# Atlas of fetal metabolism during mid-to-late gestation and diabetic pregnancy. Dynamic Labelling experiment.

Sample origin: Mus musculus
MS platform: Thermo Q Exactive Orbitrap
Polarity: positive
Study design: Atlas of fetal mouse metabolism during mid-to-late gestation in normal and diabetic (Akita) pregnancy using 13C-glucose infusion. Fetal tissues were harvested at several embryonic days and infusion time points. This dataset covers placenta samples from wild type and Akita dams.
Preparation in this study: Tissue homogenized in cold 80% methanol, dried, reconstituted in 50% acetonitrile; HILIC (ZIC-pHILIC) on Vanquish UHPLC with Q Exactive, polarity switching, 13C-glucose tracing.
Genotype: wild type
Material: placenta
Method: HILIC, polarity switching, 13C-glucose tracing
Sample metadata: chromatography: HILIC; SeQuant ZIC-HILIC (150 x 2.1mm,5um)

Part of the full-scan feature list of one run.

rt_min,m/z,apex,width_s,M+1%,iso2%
19.09,189.1724,3.9e3,34,-,-
19.09,300.9091,3.3e3,61,-,-
19.14,438.8399,2.2e4,374,-,-
19.14,130.0320,3.0e3,37,-,-
19.20,168.1017,2.7e3,44,-,-
19.20,522.8220,2.7e3,27,-,-
19.20,277.1789,2.4e3,37,-,-
19.25,234.0643,3.6e3,17,-,-
19.25,774.7749,3.5e3,30,-,-
19.25,172.1692,2.9e3,27,-,-
19.25,162.9531,2.7e3,34,-,-
19.31,200.1279,3.3e3,161,-,-
19.31,275.9225,2.9e3,27,-,-
19.31,191.1637,2.8e3,37,-,-
19.31,274.9588,2.7e3,61,-,-
19.31,101.0793,2.7e3,64,-,-
19.37,202.0681,1.6e4,328,-,-
19.37,309.2204,3.6e3,23,-,-
19.37,79.0240,3.1e3,33,-,-
19.42,212.0780,8.1e3,37,-,-
19.42,222.9456,3.5e3,64,-,-
19.42,279.1005,2.7e3,44,-,-
19.42,155.1177,2.7e3,27,-,-
19.47,120.0236,7.7e4,23,-,-
19.47,340.9148,3.8e3,181,-,-
19.47,354.2091,3.3e3,50,-,-
19.53,308.2170,2.0e4,80,-,-
19.53,83.0860,3.3e3,201,-,-
19.58,213.0940,2.3e4,248,-,-
19.58,569.9549,2.7e3,16,-,-
19.64,147.1125,5.9e3,430,-,-
19.64,244.9447,4.7e3,367,-,-
19.64,126.0547,4.6e3,17,-,-
19.64,159.0762,4.5e3,402,-,-
19.64,175.0002,3.3e3,56,-,-
19.64,367.9103,3.2e3,56,-,-
19.64,352.9702,2.6e3,27,-,-
19.64,391.9592,2.6e3,33,-,-
19.64,258.9665,2.4e3,23,-,-
19.69,356.8907,5.1e3,319,-,-
19.69,454.8136,3.4e3,139,-,-
19.69,594.8055,3.2e3,33,-,-
19.69,322.9214,2.9e3,40,-,-
19.69,120.0808,2.9e3,46,-,-
19.75,212.0846,3.5e4,204,-,-
19.75,112.0757,6.0e3,20,-,-
19.75,99.0807,2.8e3,121,-,-
19.75,434.8686,2.8e3,73,-,-
19.75,138.0911,2.6e3,20,-,-
19.81,374.9023,8.7e4,357,-,-
19.81,104.0708,7.3e4,192,-,-
19.81,390.8762,1.2e4,231,-,-
19.81,439.8395,5.1e3,304,-,-
19.81,156.0419,3.2e3,53,-,-
19.81,187.0963,2.9e3,36,-,-
19.86,124.0968,3.8e3,226,-,-
19.86,322.9045,3.4e3,40,-,-
19.86,222.9628,3.3e3,115,-,-
19.86,240.1701,2.9e3,130,-,-
19.91,136.0214,4.9e4,101,-,-
19.91,264.1586,2.8e3,26,-,-
19.97,375.9027,1.3e4,347,-,-
19.97,124.0505,3.3e3,106,-,-
19.97,85.0652,2.8e3,50,-,-
20.03,112.0755,5.5e3,26,-,-
20.03,234.0643,4.1e3,30,-,-
20.03,151.0864,2.4e3,37,-,-
20.08,556.8521,4.8e3,299,-,-
20.08,156.1381,3.4e3,248,-,-
20.08,193.1583,3.2e3,56,-,-
20.14,298.9588,4.0e3,20,-,-
20.14,314.1783,3.5e3,33,-,-
20.14,102.1280,3.3e3,43,-,-
20.14,774.7750,2.8e3,56,-,-
20.19,544.8045,3.0e3,40,-,-
20.25,296.9253,7.1e4,381,-,-
20.25,140.9712,3.5e4,396,-,-
20.25,482.8460,3.9e3,43,-,-
20.25,98.0967,2.8e3,46,-,-
20.30,136.0214,4.8e4,40,-,-
20.30,113.0962,4.2e3,334,-,-
20.30,209.0596,3.4e3,100,-,-
20.30,243.9361,2.7e3,26,-,-
20.36,278.9148,7.8e3,335,-,-
20.36,240.9427,3.7e3,112,-,-
20.36,186.1487,2.9e3,36,-,-
20.41,112.0757,5.6e3,33,-,-
20.41,418.8918,4.6e3,353,-,-
20.41,99.0807,3.6e3,26,-,-
20.41,415.8867,3.1e3,56,-,-
20.41,534.8398,3.0e3,20,-,-
20.41,656.8065,2.6e3,20,-,-
20.41,96.0447,2.6e3,43,-,-
20.41,138.0172,2.5e3,23,-,-
20.47,690.7945,7.9e3,278,-,-
20.47,612.8167,6.2e3,247,-,-
20.47,220.1816,5.9e3,490,-,-
20.47,585.9889,4.8e3,288,-,-
20.47,180.1015,4.2e3,376,-,-
20.47,181.9385,3.0e3,23,-,-
